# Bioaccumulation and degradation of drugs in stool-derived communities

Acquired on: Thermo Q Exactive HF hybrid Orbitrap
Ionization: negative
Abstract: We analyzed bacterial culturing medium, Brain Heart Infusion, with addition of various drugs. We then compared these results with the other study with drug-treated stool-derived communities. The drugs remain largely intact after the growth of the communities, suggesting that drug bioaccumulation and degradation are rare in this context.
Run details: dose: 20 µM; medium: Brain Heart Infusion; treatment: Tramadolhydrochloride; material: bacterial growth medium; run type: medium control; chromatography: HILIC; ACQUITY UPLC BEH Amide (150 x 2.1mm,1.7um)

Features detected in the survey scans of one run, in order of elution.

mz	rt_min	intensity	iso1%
494.179	1.96	2.1e5	-
602.321	1.96	1.8e5	-
201.088	1.96	1.2e6	-
154.980	1.96	3.7e5	-
570.351	1.96	3.1e5	31
173.071	1.96	2.4e5	-
323.092	1.96	2.4e5	-
252.948	1.96	2.3e5	-
181.098	1.96	1.8e5	-
237.161	1.96	1.5e5	-
174.040	1.97	3.9e5	-
311.140	1.97	3.4e5	-
257.089	1.97	1.5e5	-
255.072	1.98	1.2e6	10
290.071	1.98	3.4e5	-
185.056	1.98	2.2e5	-
271.130	1.98	1.5e5	-
94.980	1.98	1.4e6	-
158.045	1.98	1.3e6	9
225.061	1.98	1.2e6	10
338.110	1.98	1.1e6	13
313.114	1.98	8.9e5	-
202.072	1.98	5.4e5	12
87.008	1.98	4.2e5	-
219.077	1.98	3.6e5	-
477.247	1.98	2.9e5	-
439.293	1.98	2.8e5	30
296.100	1.98	2.4e5	-
143.034	1.98	2.4e5	-
275.058	1.98	1.8e5	-
405.236	1.98	1.7e5	-
182.068	1.98	1.7e5	-
149.045	1.98	1.7e5	-
163.061	1.98	1.5e5	-
456.233	1.99	4.1e5	25
283.120	1.99	3.4e5	-
114.055	1.99	3.4e5	-
522.303	1.99	3.3e5	22
378.217	1.99	2.6e5	-
325.152	1.99	2.2e5	-
157.014	1.99	2.1e5	-
271.145	1.99	2.1e5	-
275.071	1.99	2.1e5	-
62.284	1.99	2.0e5	-
62.283	1.99	2.0e5	-
250.133	1.99	2.0e5	-
169.098	1.99	1.9e5	-
98.035	1.99	1.7e5	-
366.109	1.99	1.6e5	-
187.018	1.99	1.5e5	-
241.083	2.00	1.1e6	11
285.113	2.00	4.2e5	-
368.194	2.00	4.0e5	-
493.315	2.00	3.6e5	-
414.200	2.00	3.6e5	-
71.013	2.00	3.6e5	-
213.034	2.00	3.2e5	-
363.129	2.00	2.6e5	-
530.239	2.00	2.5e5	29
404.171	2.00	2.3e5	-
198.077	2.00	2.2e5	-
388.209	2.00	2.2e5	40
123.056	2.00	1.9e5	-
393.098	2.00	1.9e5	-
312.132	2.00	1.4e5	-
94.980	2.01	1.5e6	-
184.072	2.01	8.4e5	-
68.995	2.01	8.4e5	-
61.987	2.01	5.3e5	-
298.130	2.01	4.9e5	13
367.105	2.01	4.9e5	17
275.045	2.01	3.0e5	-
590.251	2.01	2.9e5	-
411.108	2.01	2.9e5	-
248.023	2.01	2.5e5	-
431.192	2.01	1.7e5	-
399.225	2.01	1.6e5	-
557.259	2.01	1.3e5	-
625.303	2.01	4.4e5	31
242.052	2.01	4.0e5	-
198.088	2.01	2.8e5	-
78.779	2.01	1.6e5	-
78.781	2.01	1.4e5	-
258.052	2.01	1.3e5	-
306.157	2.02	9.6e5	17
116.071	2.02	8.4e5	-
372.157	2.02	3.7e5	28
299.034	2.02	2.6e5	-
143.975	2.02	1.5e5	-
60.793	2.03	3.7e5	-
60.792	2.03	3.2e5	-
354.141	2.03	3.2e5	-
343.096	2.03	3.1e5	-
397.209	2.03	3.0e5	28
377.229	2.03	2.6e5	-
306.167	2.03	2.3e5	-
199.181	2.03	2.0e5	-
406.235	2.03	1.9e5	-
418.256	2.03	1.7e5	-
150.055	2.03	1.4e5	-
